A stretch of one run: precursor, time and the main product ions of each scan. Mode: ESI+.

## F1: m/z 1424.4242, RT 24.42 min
over 30%: 1046.5748	1081.8396	1105.8333	1248.8962	1286.7523	1337.1506	1362.9779	1408.0562 | 5 to 30%: 1024.6128	1090.0378	1097.2264	1310.0375	1336.0143	1375.9879	1377.0502	1383.7806

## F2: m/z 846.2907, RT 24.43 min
over 30%: 149.0448	207.0323	221.0843	225.0429	281.0511 | 5 to 30%: 147.0656	239.0949	295.1029	299.0617	355.0701	369.1218

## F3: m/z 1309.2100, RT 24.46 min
over 30%: 1188.9985	1276.9520 | 5 to 30%: 1100.9233	1115.0015	1188.1366	1292.9224

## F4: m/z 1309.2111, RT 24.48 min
over 30%: 1188.0321	1275.9646 | 5 to 30%: 1100.0544	1114.1149	1187.2443	1291.9818

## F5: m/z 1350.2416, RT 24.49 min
over 30%: 502.8742	967.2940	1027.2676	1055.0771	1108.9381	1129.2716	1174.2642	1233.8749	1235.1368	1265.8179	1291.0443	1301.6957	1304.4556	1333.1772	1333.9628	1335.1429 | 5 to 30%: 1188.9073	1293.8142

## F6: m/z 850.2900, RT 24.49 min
over 30%: 221.0408	222.0693	223.0933	295.0903	296.0673	297.0721	369.0535	370.0944	371.1158	372.0893	373.1350	833.1188 | 5 to 30%: 207.0268	208.0853	281.1001	283.0601	298.0731	299.1516

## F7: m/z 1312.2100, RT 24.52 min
over 30%: 1190.8942	1279.1055 | 5 to 30%: 1102.1190	1103.0875	1117.1710	1189.3972	1278.0610	1294.4396	1295.2175 | up to 5%: 1101.1973	1205.1853

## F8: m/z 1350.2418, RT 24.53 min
over 30%: 1008.2072	1188.1935	1302.9115	1331.7330 | 5 to 30%: 855.7068	1012.4645	1040.8593	1084.9366	1092.7611	1143.1776	1176.1510	1235.0681	1301.9039	1303.8868	1314.6033	1332.5664	1333.1951	1340.5376

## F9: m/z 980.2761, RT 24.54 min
over 30%: 147.0658	149.0449	221.0845	225.0431	281.0513	299.0619	341.0179	355.0703	359.0286	415.0370 | 5 to 30%: 207.0325	239.0951	266.9991	282.0516	285.0097	342.0183	400.9849	429.0888

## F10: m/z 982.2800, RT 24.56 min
over 30%: 147.0656	149.0448	221.0843	225.0430	281.0511	282.0515	299.0618	341.0176	342.0180	343.0155	355.0700	356.0705	359.0286 | 5 to 30%: 207.0324	222.0847	283.0484	357.0674	415.0368

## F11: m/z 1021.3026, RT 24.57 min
over 30%: 282.2977	1019.6565 | 5 to 30%: 310.3712	311.2689	663.6843	904.6581	936.7264	960.5297	961.4463	962.4385	963.5552	974.4716	985.5306	989.0260	1002.6932	1003.5664	1004.7444	1012.7936

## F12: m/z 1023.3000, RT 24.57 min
over 30%: 647.5526	963.7070	964.7349	985.5047	987.8428	995.0859	1005.8070 | 5 to 30%: 503.0774	664.7535	671.4064	740.2827	750.5391	768.5193	884.3389	906.8745	966.0551	986.8695	1004.7624

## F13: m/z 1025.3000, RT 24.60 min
over 30%: 575.3998	647.6746	649.3406	671.5508	672.6539	681.5853	715.3439	752.4927	768.8317	769.5356	842.1184	903.6542	910.6243	937.1594	987.8058	990.6614	992.5038	1006.8853

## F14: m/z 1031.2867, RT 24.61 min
over 30%: 999.8087	1015.9321 | 5 to 30%: 522.3585	723.4344	783.1758	904.6443	955.5964	966.5038	973.7023	983.8100	996.6169	1014.0172	1014.8109 | up to 5%: 889.0556	969.7752	972.6506	994.0548	995.8550

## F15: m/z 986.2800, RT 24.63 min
over 30%: 986.2804 | 5 to 30%: 281.0577	282.0349	283.0376	284.0418	343.0228	356.0460	357.0658	429.0607	430.0770	431.0677	432.0583	433.0605	504.1624	505.1076	506.1160	507.0742	508.0760

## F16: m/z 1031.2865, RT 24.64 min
over 30%: 935.6990	971.6909	972.3756	973.3234	994.5005	995.6142	996.6425	1000.7231	1012.8727	1013.8647 | 5 to 30%: 750.5767	912.5538	964.3223	965.6660	989.4383	998.7072	1009.6216	1010.6699

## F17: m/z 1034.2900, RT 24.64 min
over 30%: 1000.9595	1001.9403	1016.9625 | 5 to 30%: 956.1519	975.2191	985.0234	985.9053	996.7324	998.7725	999.9970	1002.9638	1016.0284	1017.8328 | up to 5%: 924.8967	977.7167	980.0270

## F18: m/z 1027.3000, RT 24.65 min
over 30%: 910.8574	997.8710	1009.0444 | 5 to 30%: 281.3018	650.4911	651.7231	672.5986	683.5417	770.7451	939.0816	966.9218	969.0042	971.5708	989.3834	991.7682	996.6864	1009.8201	1010.8691

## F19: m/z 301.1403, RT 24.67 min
over 30%: 240.2354 | 5 to 30%: 241.1073	245.0816	258.0648 | up to 5%: 199.0750	227.1353

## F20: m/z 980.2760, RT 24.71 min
over 30%: 149.0448	221.0843	225.0430	281.0511	299.0617	341.0177	355.0700	359.0285	415.0365 | 5 to 30%: 147.0656	207.0323	239.0949	266.9992	285.0094	326.9657	344.9768	400.9849	429.0881

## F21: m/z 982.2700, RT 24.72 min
over 30%: 281.0244	282.0700	283.1111	340.9813	355.1230	356.1083	429.0671	430.1234	431.1498	503.0432	504.0887	505.0963 | 5 to 30%: 251.0020	341.9752	343.0500	357.1068	415.0724	965.3692

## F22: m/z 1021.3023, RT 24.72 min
over 30%: 664.5131	672.3403	712.6116	720.6026	743.5568	900.5874	902.8012	935.8203	936.8245	939.8511	960.7986	961.7104	962.7362	984.1348	985.0809	1002.6402	1003.7416 | 5 to 30%: 963.7198

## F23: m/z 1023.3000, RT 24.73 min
over 30%: 963.8983	965.1790	987.7057	994.8017	1008.8463 | 5 to 30%: 665.9523	671.7088	727.3074	885.8387	905.7374	907.6606	918.7269	962.7821	970.0513	982.7497	1005.9716	1006.6696	1011.5453

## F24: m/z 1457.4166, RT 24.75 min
over 30%: 355.0865	429.1074	430.0159	1335.0707	1408.6562	1409.3455	1422.8887 | 5 to 30%: 341.0869	356.0927	357.1191	445.1671	503.3653	504.1889	1247.0958	1320.9923	1350.8811	1406.9410	1421.7054

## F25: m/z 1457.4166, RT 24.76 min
over 30%: 355.0113	429.0953	430.1826	503.1530	1407.4221	1408.3112 | 5 to 30%: 341.1072	356.0261	371.0926	415.1190	504.1265	505.1348	577.2674	578.1791	1392.3140	1406.2605	1420.9225	1422.3179

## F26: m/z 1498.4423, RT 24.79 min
over 30%: 1364.5162	1442.1724	1451.1863	1453.2347	1461.7523	1479.1959	1480.0294 | 5 to 30%: 921.9143	1073.3046	1311.1626	1331.2115	1377.5500	1410.3986	1439.8131	1440.8228	1446.1555	1449.0735	1452.1351

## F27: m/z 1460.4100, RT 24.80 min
over 30%: 1336.2181	1337.1478	1409.6080	1410.6735	1411.3405	1425.1890 | 5 to 30%: 355.2045	356.1672	429.2227	430.1149	431.1281	503.2771	1175.2620	1248.1823	1249.2404	1323.0029	1338.2781	1443.0792

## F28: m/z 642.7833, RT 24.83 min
over 30%: 267.2546 | 5 to 30%: 137.1660	151.0444	249.2157	323.2235	326.3048

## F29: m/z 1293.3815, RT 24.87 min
over 30%: 340.9247	355.1442	356.0781	370.9920	371.9892	429.1246	430.1151	445.0864	446.0822 | 5 to 30%: 281.1353	324.9547	341.9820	342.9913	357.0483	373.1146	447.0888	502.9504	519.0148

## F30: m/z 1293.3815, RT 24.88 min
over 30%: 340.9389	355.0861	356.0197	371.0795	372.1274	429.0758	430.0681	445.1007	446.1242 | 5 to 30%: 281.0449	325.0504	503.1164	504.1791	519.0619	1041.8705	1177.9871	1205.0004	1274.7731

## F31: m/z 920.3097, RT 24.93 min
over 30%: 149.0446	207.0320	221.0841	225.0427	281.0511 | 5 to 30%: 147.0656	239.0945	295.1027	299.0613	355.0684

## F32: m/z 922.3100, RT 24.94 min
over 30%: 149.0450	207.0325	221.0845	225.0431	281.0513 | 5 to 30%: 147.0658	184.0734	208.0326	222.0850	223.0812	226.0433	227.0391	239.0950	282.0517	283.0486	295.1031	299.0620	355.0702

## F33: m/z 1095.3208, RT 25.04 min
over 30%: 289.1227	728.8851	1036.1366	1047.7875	1060.6824	1062.0121	1075.0234	1077.6375 | 5 to 30%: 1039.9277	1059.9318

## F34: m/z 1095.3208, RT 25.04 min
over 30%: 697.7166	750.6316	885.5009	965.2210	978.2137	1051.3856	1055.5623	1059.4673	1075.7109	1077.6351	1078.9249 | 5 to 30%: 464.2410	809.9175	1060.5005	1063.6147	1074.8923	1076.3217	1082.5865

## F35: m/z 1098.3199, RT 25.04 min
over 30%: 549.3850	695.8110	915.9082	1039.9167	1076.9890	1079.9304 | 5 to 30%: 966.5581	1013.3195	1075.7644	1081.0234

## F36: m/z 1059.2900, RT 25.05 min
over 30%: 281.0089	282.0176	282.9931	355.0469	356.0594	357.0123	358.0702	359.0598	430.0799	430.9962	432.0353	505.0834	506.0544	1042.1919 | 5 to 30%: 342.9598	429.0364	504.0665	507.0370

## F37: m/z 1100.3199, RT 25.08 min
over 30%: 1040.7234	1041.7845	1042.8030	1064.6359	1075.0093	1082.8153 | 5 to 30%: 429.2925	732.3068	789.5851	857.4078	916.8154	983.2308	1050.6885	1055.4462	1076.0322	1077.8527	1081.7778	1091.4224

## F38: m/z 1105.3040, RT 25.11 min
over 30%: 761.6655	1074.8972 | 5 to 30%: 762.7653	863.6499	892.5886	970.6801	990.7020	1016.4885	1046.2969	1063.4000	1068.7462	1070.7698	1075.8793	1076.6865	1077.7848	1078.8914	1083.3508	1088.5895

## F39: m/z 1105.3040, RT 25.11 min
over 30%: 152.0008	169.9514	184.0730	738.6378	1030.7053	1086.7119 | 5 to 30%: 134.9776	240.1333	309.1936	356.2065	374.7137	544.5524

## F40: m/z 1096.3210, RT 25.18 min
over 30%: 1061.6138	1074.9954	1075.8989	1078.9467	1079.8368 | 5 to 30%: 327.9575	444.4835	465.4681	878.8870	955.9216	965.7813	967.5747	979.2438	1035.2249	1038.2223	1048.7152	1057.4586	1076.9438

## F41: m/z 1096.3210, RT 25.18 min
over 30%: 976.5768	1075.0129	1076.0526	1077.1349	1077.8031	1078.7423 | 5 to 30%: 383.2577	782.3602	828.2766	862.9394	876.5450	964.7491	1011.5864	1044.5638	1051.0881	1067.6840	1080.3156	1089.6371

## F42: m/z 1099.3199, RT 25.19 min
over 30%: 731.3882	1063.4030	1075.9669	1077.0132	1080.7527	1081.7794 | 5 to 30%: 561.1430	764.7684	943.6028	983.5846	1038.9606	1039.9712	1040.8135	1053.2963	1064.0598	1065.8745	1071.4119	1074.9336

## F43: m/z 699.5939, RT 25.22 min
over 30%: 357.2176	429.2681	681.4825 | 5 to 30%: 269.2025	375.2252

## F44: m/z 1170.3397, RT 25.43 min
over 30%: 473.1054	1114.6403	1120.5166	1153.0758 | 5 to 30%: 1014.8737	1125.5208	1139.8812

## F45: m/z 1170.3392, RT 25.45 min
over 30%: 464.4310	475.2339	1030.1960	1116.7104	1117.5079	1119.2948	1135.9464	1153.0203	1163.7833

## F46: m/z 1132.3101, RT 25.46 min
over 30%: 341.0384	355.1480	356.0733	357.0269	429.0773	430.0801	431.0860	432.0402	1115.3250 | 5 to 30%: 267.1022	281.0727	282.0435	343.0045	358.1809	433.0389	503.0994	504.1672	505.2607

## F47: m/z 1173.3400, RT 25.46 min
over 30%: 460.7758	593.5137	905.8438	1053.2979	1055.8566	1056.9756	1119.9114	1137.7208 | 5 to 30%: 800.6024	855.0448	1088.5120	1140.9973

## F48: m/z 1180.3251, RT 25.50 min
over 30%: 923.8427	1035.8710	1121.8030	1162.7782	1163.8087 | 5 to 30%: 636.5422	751.8533	989.6880	1006.3741	1048.7477	1067.2644	1101.5192	1134.3530	1135.9205	1137.8439	1145.4318	1146.9601	1150.9507

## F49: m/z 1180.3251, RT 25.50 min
over 30%: 832.6931	922.0136	1007.7783	1087.0276	1120.8903	1122.6573	1134.8234	1137.1532	1145.1279	1146.7977	1161.9424	1162.9238	1165.3118 | 5 to 30%: 1013.0458	1104.6482	1106.4747	1135.9270	1154.9736

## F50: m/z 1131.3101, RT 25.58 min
over 30%: 281.0772	341.0372	343.0883	355.0719	356.0166	357.0390	429.0931	430.1082	431.1440	432.0882	1114.0750 | 5 to 30%: 267.0093	342.0887	503.1058	504.3098	505.1658	506.1672	1112.9453

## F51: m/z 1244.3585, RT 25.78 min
over 30%: 1187.4169	1215.0447	1224.9971	1226.9818	1227.9617 | 5 to 30%: 893.5641	897.8826	1113.6117	1129.9821	1159.7590	1185.6750	1190.7671	1207.3207	1210.0089	1212.6150

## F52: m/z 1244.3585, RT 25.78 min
over 30%: 1226.0139	1226.8868 | 5 to 30%: 555.1730	775.2654	996.6472	1111.0295	1112.7930	1190.9445	1193.0442	1208.7086

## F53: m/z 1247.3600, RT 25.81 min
over 30%: 1206.9585	1208.3024	1212.8932 | 5 to 30%: 327.2649	879.6702	963.1659	1028.0660	1188.0842	1189.0568	1189.7882	1193.3040	1198.5027	1209.0437	1209.9331	1228.7014	1237.4526	1242.5844

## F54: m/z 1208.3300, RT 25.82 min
over 30%: 1208.3351 | 5 to 30%: 357.0493	430.0580	431.0577 | up to 5%: 281.0349	282.9980	343.0185	355.0335	356.0646	358.0401	429.0831	432.0637	433.0973	504.1857	505.1451	506.1099	507.0924	1191.1125

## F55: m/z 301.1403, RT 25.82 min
over 30%: 301.1434 | 5 to 30%: 240.2126 | up to 5%: 170.9479	213.1662	216.2583	227.2390	236.9335	241.0570	245.1874	283.0050	283.8005

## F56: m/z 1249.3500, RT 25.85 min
over 30%: 1161.0815	1190.9343	1195.1870	1196.1033	1212.9796	1214.1184	1221.7115	1231.1641	1232.0604 | 5 to 30%: 613.3421	1092.2401	1158.7267	1173.3878	1188.8252	1208.7557	1210.0625	1211.7837	1225.1737

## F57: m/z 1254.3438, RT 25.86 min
over 30%: 1036.7295 | 5 to 30%: 487.3547	488.5258	548.2681	818.6696	819.6845	875.9591	1008.8138	1009.9117	1037.7380	1197.8346	1198.8015	1206.8256	1208.1439	1210.7922	1219.6472	1227.1553	1237.2340

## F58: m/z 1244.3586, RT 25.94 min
over 30%: 1209.0309	1209.8481	1227.0140	1227.9528 | 5 to 30%: 577.1960	902.5813	948.7392	969.8464	982.9448	995.1102	1033.4674	1053.1095	1147.7325	1159.8901	1189.1462	1191.3823	1192.6967	1228.9492

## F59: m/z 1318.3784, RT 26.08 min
over 30%: 550.4608	915.9128	929.4561	1103.9993	1115.7192	1259.2224	1263.5359	1266.8002	1270.7981	1285.4708	1290.7345	1300.6293	1301.4733	1302.8286	1304.3823 | 5 to 30%: 682.7814	1229.8907	1262.4296

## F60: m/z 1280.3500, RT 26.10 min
over 30%: 280.9822	341.0581	355.0006	356.0250	357.0121	429.0532	430.0612	431.0294	503.0212	504.1478	505.1035	1263.1935 | 5 to 30%: 283.0006	342.0251	342.9457	357.9536	431.9953	505.9625

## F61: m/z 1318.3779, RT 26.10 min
over 30%: 983.7859	1260.2213	1260.8612	1300.5760	1301.7833	1309.3074 | 5 to 30%: 1033.6268	1186.0842	1187.3092	1262.1290	1262.9034	1280.9989	1303.0460

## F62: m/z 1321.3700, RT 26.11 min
over 30%: 917.8563	1233.1354	1266.9912	1281.0433	1303.4602	1304.6305 | 5 to 30%: 413.1826	507.0001	731.8864	884.6597	987.7831	1209.7704	1262.5927	1295.5814	1299.9213	1301.8066

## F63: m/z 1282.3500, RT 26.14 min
over 30%: 281.1003	283.0534	343.0224	355.1252	356.0880	357.1465	358.0761	429.1839	430.1025	431.0733	432.1397	433.1900	505.1140	506.1454	1265.1061 | 5 to 30%: 341.0080	359.1351	503.1393

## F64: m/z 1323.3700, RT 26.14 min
over 30%: 1268.2264	1278.8013	1301.4885	1306.0360 | 5 to 30%: 355.2495	775.0459	956.3897	1026.8558	1042.6268	1044.7975	1093.8003	1205.9612	1262.7244	1264.9202	1266.9781	1291.7538	1304.8506	1308.2825

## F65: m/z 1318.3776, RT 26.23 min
over 30%: 1281.7224	1285.2715	1302.9019 | 5 to 30%: 846.8099	1097.2662	1150.1851	1186.9305	1260.5469	1261.9258	1263.0753	1263.8875	1267.0255	1282.6980	1290.8428	1298.6805	1301.8766	1303.8669	1305.1830

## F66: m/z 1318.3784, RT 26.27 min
over 30%: 1260.6914	1301.1713	1302.0624 | 5 to 30%: 506.0459	745.8147	1067.3331	1095.1260	1149.3938	1178.5028	1229.8325	1234.8318	1259.8091	1262.2089	1269.9884	1302.8408	1304.0559	1309.6558	1311.0574

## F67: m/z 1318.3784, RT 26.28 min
over 30%: 1282.5969	1299.9718	1300.9908 | 5 to 30%: 638.4452	991.3385	1164.2109	1186.0581	1247.2577	1254.7163	1258.3564	1260.4713	1268.6919	1269.9873	1274.7999	1281.7518	1299.0073	1302.0266	1302.8917

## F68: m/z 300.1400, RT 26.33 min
over 30%: 93.1010	180.0453	192.0040	206.2028	220.2239	240.0486	241.1203	245.0793	259.0186	264.9597	282.0716 | 5 to 30%: 184.2065	196.2366

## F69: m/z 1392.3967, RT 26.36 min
over 30%: 1277.8843	1297.9705	1333.9205	1357.7869	1374.1743	1375.9030 | 5 to 30%: 828.4226	1059.0635	1064.1322	1275.6688	1280.7527	1326.6796	1335.3986	1358.9114

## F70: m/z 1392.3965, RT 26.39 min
over 30%: 779.7064	865.3750	1103.9388	1133.7463	1297.4625	1326.8751	1334.1688	1338.8411	1356.3799	1363.8497	1373.9075	1374.8906 | 5 to 30%: 1298.2295	1350.0116	1380.4302

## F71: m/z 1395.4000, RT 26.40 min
over 30%: 729.6486	1143.8719	1373.5535	1378.2126 | 5 to 30%: 429.2466	1139.6807	1166.1221	1191.6887	1247.6128	1252.3060	1304.7758	1329.8596	1335.1034	1345.4537	1360.9110	1375.8822	1376.6030	1379.0237

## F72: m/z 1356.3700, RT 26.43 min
over 30%: 1356.3835 | 5 to 30%: 355.0279	357.0356	430.1079	431.0860 | up to 5%: 281.0381	326.9495	341.9914	342.9860	356.0337	358.0638	359.0321	429.1750	432.1291	433.0452	505.1819	506.1979	1339.1569

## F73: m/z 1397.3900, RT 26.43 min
over 30%: 831.5372	972.8397	1035.9678	1072.7992	1113.3016	1139.5564	1145.0311	1146.1104	1194.1210	1212.6190	1235.1543	1338.3313	1339.9690	1343.6650	1352.0573	1353.1240	1379.0961	1388.7058

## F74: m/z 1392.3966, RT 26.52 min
over 30%: 1343.0813	1358.9983	1375.6967	1376.4785	1377.2225	1378.0262 | 5 to 30%: 989.6305	1025.1641	1045.0588	1135.8120	1314.3510	1322.4813	1333.7505	1336.5394	1346.0848	1347.3109	1357.5090	1362.8280

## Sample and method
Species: Homo sapiens
Mass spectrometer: LTQ Velos ETD
Study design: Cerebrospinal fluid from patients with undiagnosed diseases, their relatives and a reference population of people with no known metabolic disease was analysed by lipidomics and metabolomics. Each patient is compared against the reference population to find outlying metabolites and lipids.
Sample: clinical group: reference population, no known metabolic disease; material: cerebrospinal fluid; method: LC-MS/MS lipidomics, positive mode
Study: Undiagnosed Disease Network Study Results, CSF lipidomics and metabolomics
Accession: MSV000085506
